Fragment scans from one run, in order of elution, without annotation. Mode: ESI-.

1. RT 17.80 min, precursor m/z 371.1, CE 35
<peaks>
163.0 [74]
286.8 [66]
325.0 [999]
325.9 [34]
326.7 [61]
</peaks>

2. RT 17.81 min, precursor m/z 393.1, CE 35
<peaks>
184.9 [102]
346.9 [999]
347.9 [170]
</peaks>

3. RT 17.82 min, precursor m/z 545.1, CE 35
<peaks>
160.9 [136]
163.0 [63]
218.9 [999]
220.0 [56]
325.0 [560]
326.0 [51]
460.4 [48]
476.8 [194]
478.0 [262]
497.7 [48]
498.7 [264]
499.8 [300]
500.9 [158]
502.0 [102]
</peaks>

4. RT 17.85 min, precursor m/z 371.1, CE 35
<peaks>
162.9 [92]
286.8 [38]
325.0 [999]
326.0 [55]
326.8 [40]
</peaks>

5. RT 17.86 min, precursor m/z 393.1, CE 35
<peaks>
184.9 [97]
347.0 [999]
348.0 [155]
</peaks>

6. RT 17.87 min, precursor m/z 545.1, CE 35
<peaks>
161.0 [95]
163.0 [104]
218.8 [999]
324.9 [804]
325.8 [76]
460.7 [145]
477.0 [80]
478.1 [283]
498.1 [65]
498.9 [340]
499.8 [196]
500.7 [117]
513.5 [32]
525.0 [31]
</peaks>

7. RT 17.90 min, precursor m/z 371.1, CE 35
<peaks>
163.0 [67]
287.0 [54]
325.0 [999]
326.0 [47]
326.7 [44]
</peaks>

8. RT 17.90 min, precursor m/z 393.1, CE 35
<peaks>
185.0 [96]
347.0 [999]
348.0 [182]
</peaks>

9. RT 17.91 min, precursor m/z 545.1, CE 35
<peaks>
160.9 [129]
163.1 [50]
218.9 [999]
219.8 [78]
325.1 [445]
326.2 [55]
460.8 [112]
476.9 [95]
477.9 [361]
498.3 [89]
499.0 [167]
499.9 [184]
500.8 [57]
513.9 [47]
</peaks>

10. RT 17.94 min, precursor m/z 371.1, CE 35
<peaks>
163.0 [81]
286.9 [71]
325.0 [999]
326.7 [43]
</peaks>

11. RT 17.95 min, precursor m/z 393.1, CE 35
<peaks>
185.1 [103]
347.0 [999]
348.0 [164]
</peaks>

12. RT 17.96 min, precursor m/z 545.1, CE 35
<peaks>
160.8 [125]
163.0 [48]
218.9 [999]
325.0 [951]
409.9 [51]
460.9 [139]
476.9 [183]
478.0 [373]
498.1 [169]
498.9 [288]
499.9 [284]
501.0 [164]
502.1 [49]
514.0 [114]
</peaks>

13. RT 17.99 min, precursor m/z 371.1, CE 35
<peaks>
162.9 [75]
286.8 [70]
324.9 [999]
326.7 [73]
327.7 [32]
</peaks>

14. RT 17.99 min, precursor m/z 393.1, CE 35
<peaks>
184.9 [98]
347.0 [999]
348.0 [170]
</peaks>

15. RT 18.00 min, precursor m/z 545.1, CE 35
<peaks>
161.0 [103]
218.9 [999]
325.0 [740]
326.1 [60]
460.8 [137]
470.0 [60]
477.0 [111]
478.0 [345]
485.8 [56]
497.8 [79]
498.8 [236]
499.9 [238]
501.8 [79]
513.7 [114]
</peaks>

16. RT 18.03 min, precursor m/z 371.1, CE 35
<peaks>
163.0 [85]
286.9 [51]
325.0 [999]
326.0 [49]
326.8 [65]
</peaks>

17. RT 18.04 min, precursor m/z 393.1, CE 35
<peaks>
185.0 [90]
346.9 [999]
348.0 [169]
</peaks>

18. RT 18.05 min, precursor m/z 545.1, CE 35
<peaks>
160.9 [100]
163.1 [89]
219.0 [999]
325.0 [666]
460.8 [127]
476.7 [75]
477.8 [246]
497.5 [101]
498.8 [333]
499.9 [307]
500.9 [133]
501.9 [50]
513.9 [86]
527.1 [50]
</peaks>

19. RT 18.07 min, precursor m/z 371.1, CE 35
<peaks>
163.0 [69]
286.9 [77]
325.0 [999]
325.9 [37]
326.8 [60]
</peaks>

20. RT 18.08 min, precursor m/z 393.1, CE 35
<peaks>
184.9 [105]
346.9 [999]
348.0 [162]
</peaks>

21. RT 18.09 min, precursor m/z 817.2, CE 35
<peaks>
305.2 [80]
571.8 [89]
595.1 [136]
619.1 [80]
641.8 [81]
749.3 [140]
768.9 [131]
770.1 [295]
770.9 [999]
772.2 [201]
773.0 [76]
795.5 [174]
797.1 [78]
799.8 [116]
</peaks>

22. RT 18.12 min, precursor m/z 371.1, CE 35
<peaks>
163.0 [83]
286.9 [75]
325.0 [999]
326.9 [48]
</peaks>

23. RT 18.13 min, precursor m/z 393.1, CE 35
<peaks>
185.0 [92]
346.9 [999]
347.9 [159]
</peaks>

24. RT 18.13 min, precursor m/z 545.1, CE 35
<peaks>
161.0 [46]
163.1 [89]
218.8 [999]
325.0 [764]
392.7 [51]
460.6 [153]
476.9 [239]
478.1 [302]
498.1 [126]
498.8 [273]
499.8 [447]
500.7 [171]
513.9 [55]
526.7 [44]
</peaks>

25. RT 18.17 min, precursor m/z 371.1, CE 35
<peaks>
163.0 [88]
286.7 [74]
324.9 [999]
325.8 [40]
326.7 [59]
</peaks>

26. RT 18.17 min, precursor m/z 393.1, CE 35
<peaks>
185.1 [114]
347.0 [999]
348.0 [166]
</peaks>

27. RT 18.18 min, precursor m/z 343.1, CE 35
<peaks>
137.0 [40]
181.0 [999]
182.0 [91]
</peaks>

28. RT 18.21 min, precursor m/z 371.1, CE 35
<peaks>
163.0 [89]
286.9 [74]
325.0 [999]
326.0 [34]
326.7 [61]
327.7 [39]
</peaks>

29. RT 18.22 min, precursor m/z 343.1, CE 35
<peaks>
137.0 [53]
181.0 [999]
181.9 [101]
</peaks>

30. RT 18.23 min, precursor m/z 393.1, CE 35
<peaks>
185.0 [96]
346.9 [999]
348.0 [168]
</peaks>

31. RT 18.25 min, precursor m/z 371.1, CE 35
<peaks>
163.0 [63]
286.8 [82]
325.0 [999]
326.3 [61]
326.9 [33]
</peaks>

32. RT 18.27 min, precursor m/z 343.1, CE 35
<peaks>
137.1 [46]
180.9 [999]
181.9 [101]
</peaks>

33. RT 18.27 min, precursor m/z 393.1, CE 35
<peaks>
185.0 [102]
347.0 [999]
348.0 [152]
</peaks>

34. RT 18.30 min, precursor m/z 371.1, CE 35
<peaks>
163.0 [79]
286.9 [51]
325.0 [999]
326.1 [35]
326.7 [62]
327.8 [34]
</peaks>

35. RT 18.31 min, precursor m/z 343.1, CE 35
<peaks>
137.0 [54]
181.0 [999]
182.1 [90]
</peaks>

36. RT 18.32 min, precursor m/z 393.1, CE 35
<peaks>
185.0 [95]
346.9 [999]
347.9 [159]
</peaks>

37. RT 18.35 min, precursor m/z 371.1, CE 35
<peaks>
163.0 [62]
286.9 [80]
324.9 [999]
325.8 [49]
326.9 [80]
327.6 [38]
</peaks>

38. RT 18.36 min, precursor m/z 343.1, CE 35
<peaks>
137.0 [65]
181.0 [999]
182.0 [91]
</peaks>

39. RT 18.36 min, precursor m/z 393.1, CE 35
<peaks>
185.0 [102]
347.0 [999]
348.0 [146]
</peaks>

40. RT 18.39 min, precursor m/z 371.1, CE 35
<peaks>
163.0 [75]
286.9 [97]
324.9 [999]
325.9 [52]
326.8 [87]
327.9 [52]
</peaks>

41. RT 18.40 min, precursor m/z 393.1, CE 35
<peaks>
185.0 [90]
347.0 [999]
348.0 [144]
</peaks>

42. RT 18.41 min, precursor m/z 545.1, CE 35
<peaks>
161.0 [149]
163.0 [54]
219.0 [999]
325.1 [545]
326.1 [68]
453.0 [52]
460.9 [76]
476.8 [228]
477.9 [296]
497.5 [71]
498.9 [321]
499.9 [247]
500.7 [99]
507.0 [43]
</peaks>

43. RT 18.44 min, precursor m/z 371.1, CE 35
<peaks>
162.9 [111]
286.9 [100]
324.9 [999]
326.0 [55]
326.8 [66]
327.9 [31]
</peaks>

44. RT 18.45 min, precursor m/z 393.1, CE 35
<peaks>
184.9 [117]
346.9 [999]
347.9 [173]
</peaks>

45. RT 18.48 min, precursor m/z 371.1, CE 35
<peaks>
163.1 [72]
286.9 [84]
325.0 [999]
326.1 [52]
326.9 [67]
</peaks>

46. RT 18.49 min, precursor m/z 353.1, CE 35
<peaks>
173.1 [63]
179.1 [73]
191.0 [999]
192.1 [61]
294.9 [37]
</peaks>

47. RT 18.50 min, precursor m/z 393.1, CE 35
<peaks>
185.0 [72]
335.0 [36]
337.0 [35]
347.0 [999]
348.0 [158]
</peaks>

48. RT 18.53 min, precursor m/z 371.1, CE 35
<peaks>
163.0 [70]
286.8 [113]
324.9 [999]
326.6 [96]
327.7 [40]
</peaks>

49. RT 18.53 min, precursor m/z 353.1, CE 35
<peaks>
173.0 [56]
179.0 [76]
191.0 [999]
192.0 [76]
294.8 [33]
</peaks>

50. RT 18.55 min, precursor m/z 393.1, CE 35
<peaks>
185.1 [93]
334.9 [43]
347.0 [999]
348.1 [135]
</peaks>

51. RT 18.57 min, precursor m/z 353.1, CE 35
<peaks>
173.0 [40]
179.1 [61]
191.0 [999]
192.0 [70]
</peaks>

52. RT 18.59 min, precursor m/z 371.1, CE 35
<peaks>
163.0 [84]
286.9 [135]
312.9 [53]
325.0 [999]
326.0 [80]
326.8 [147]
327.8 [47]
</peaks>

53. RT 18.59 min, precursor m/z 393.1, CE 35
<peaks>
185.0 [102]
334.9 [39]
336.8 [41]
346.9 [999]
348.0 [195]
</peaks>

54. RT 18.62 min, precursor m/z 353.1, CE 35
<peaks>
179.1 [50]
191.0 [999]
192.0 [73]
</peaks>

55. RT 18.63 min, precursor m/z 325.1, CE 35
<peaks>
119.1 [63]
163.0 [999]
164.0 [105]
</peaks>

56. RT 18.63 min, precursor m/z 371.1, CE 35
<peaks>
163.0 [53]
286.8 [142]
287.9 [31]
312.9 [46]
325.0 [999]
326.2 [67]
326.9 [109]
327.8 [77]
</peaks>

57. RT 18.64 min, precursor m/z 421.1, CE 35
<peaks>
352.9 [33]
375.0 [999]
376.0 [161]
</peaks>

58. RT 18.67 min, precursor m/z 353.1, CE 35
<peaks>
179.1 [49]
191.0 [999]
191.9 [71]
</peaks>

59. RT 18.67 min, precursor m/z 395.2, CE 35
<peaks>
326.9 [53]
336.9 [36]
347.9 [121]
349.1 [999]
350.1 [159]
350.9 [38]
</peaks>

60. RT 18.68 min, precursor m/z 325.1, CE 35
<peaks>
119.0 [72]
163.0 [999]
164.1 [87]
</peaks>

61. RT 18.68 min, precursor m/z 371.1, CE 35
<peaks>
163.0 [71]
236.0 [46]
286.8 [277]
313.1 [59]
324.0 [60]
324.9 [999]
325.9 [62]
326.8 [237]
327.8 [126]
</peaks>

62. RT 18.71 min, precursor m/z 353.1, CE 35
<peaks>
179.0 [46]
191.0 [999]
192.0 [80]
</peaks>

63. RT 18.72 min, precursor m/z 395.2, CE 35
<peaks>
326.9 [38]
348.2 [107]
349.1 [999]
350.1 [165]
</peaks>

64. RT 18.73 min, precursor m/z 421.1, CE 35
<peaks>
375.0 [999]
376.0 [132]
</peaks>

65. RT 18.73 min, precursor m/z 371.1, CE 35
<peaks>
163.0 [79]
280.9 [35]
286.9 [392]
288.0 [54]
301.9 [38]
307.8 [32]
312.9 [30]
325.0 [999]
326.6 [398]
327.8 [158]
</peaks>

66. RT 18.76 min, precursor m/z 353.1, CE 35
<peaks>
179.0 [49]
191.0 [999]
192.1 [68]
</peaks>

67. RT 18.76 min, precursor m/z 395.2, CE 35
<peaks>
347.8 [67]
349.1 [999]
350.2 [167]
</peaks>

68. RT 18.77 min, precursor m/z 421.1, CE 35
<peaks>
375.0 [999]
376.0 [136]
</peaks>

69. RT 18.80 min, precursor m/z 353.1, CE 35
<peaks>
179.0 [47]
191.0 [999]
192.1 [75]
</peaks>

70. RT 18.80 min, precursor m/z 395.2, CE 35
<peaks>
326.9 [36]
347.9 [63]
349.0 [999]
350.1 [172]
</peaks>

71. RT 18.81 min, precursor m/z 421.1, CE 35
<peaks>
375.0 [999]
376.0 [146]
</peaks>

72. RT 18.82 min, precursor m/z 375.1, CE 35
<peaks>
134.0 [43]
135.1 [334]
136.1 [44]
161.0 [127]
179.0 [999]
180.0 [100]
191.0 [231]
200.9 [889]
202.1 [74]
328.7 [173]
329.9 [169]
330.7 [536]
331.8 [117]
357.0 [55]
</peaks>

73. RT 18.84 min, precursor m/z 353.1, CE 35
<peaks>
179.1 [47]
190.9 [999]
191.9 [62]
</peaks>

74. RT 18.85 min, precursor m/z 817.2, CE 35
<peaks>
437.4 [31]
595.9 [34]
660.5 [50]
769.1 [49]
770.1 [150]
771.1 [999]
772.9 [61]
795.4 [34]
796.3 [41]
797.4 [52]
798.1 [30]
</peaks>

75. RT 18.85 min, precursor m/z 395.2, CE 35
<peaks>
326.7 [62]
347.9 [68]
349.0 [999]
350.1 [168]
350.8 [58]
377.0 [34]
</peaks>

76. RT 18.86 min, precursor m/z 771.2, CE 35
<peaks>
463.1 [31]
609.1 [999]
610.1 [271]
</peaks>

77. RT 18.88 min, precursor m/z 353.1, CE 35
<peaks>
179.0 [44]
191.0 [999]
192.0 [83]
</peaks>

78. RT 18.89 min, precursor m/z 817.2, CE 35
<peaks>
769.2 [70]
771.0 [999]
795.1 [60]
</peaks>

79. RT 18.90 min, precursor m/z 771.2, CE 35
<peaks>
609.1 [999]
610.1 [267]
</peaks>

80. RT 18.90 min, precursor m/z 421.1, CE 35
<peaks>
375.0 [999]
376.0 [141]
</peaks>

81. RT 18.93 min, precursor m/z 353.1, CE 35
<peaks>
179.0 [44]
190.9 [999]
191.9 [78]
</peaks>

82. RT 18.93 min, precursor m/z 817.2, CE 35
<peaks>
748.8 [41]
768.8 [42]
771.0 [999]
795.2 [82]
796.1 [33]
</peaks>

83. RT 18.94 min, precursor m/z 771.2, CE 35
<peaks>
609.1 [999]
610.1 [311]
</peaks>

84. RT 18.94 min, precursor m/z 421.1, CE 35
<peaks>
375.0 [999]
376.0 [122]
</peaks>

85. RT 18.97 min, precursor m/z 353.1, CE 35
<peaks>
179.0 [53]
191.0 [999]
192.0 [67]
</peaks>

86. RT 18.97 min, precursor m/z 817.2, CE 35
<peaks>
594.5 [31]
679.9 [30]
748.1 [49]
769.2 [112]
770.5 [197]
771.2 [999]
795.3 [46]
797.1 [40]
806.2 [32]
</peaks>

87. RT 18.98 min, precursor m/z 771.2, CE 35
<peaks>
301.0 [33]
609.1 [999]
610.1 [256]
</peaks>

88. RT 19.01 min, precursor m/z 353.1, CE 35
<peaks>
179.0 [52]
191.0 [999]
192.0 [73]
</peaks>

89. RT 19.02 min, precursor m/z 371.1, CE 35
<peaks>
163.1 [81]
286.9 [46]
324.9 [999]
326.8 [37]
</peaks>

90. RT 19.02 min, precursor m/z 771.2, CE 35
<peaks>
609.1 [999]
610.0 [263]
</peaks>

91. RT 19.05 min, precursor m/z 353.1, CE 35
<peaks>
178.9 [51]
191.0 [999]
192.0 [73]
</peaks>
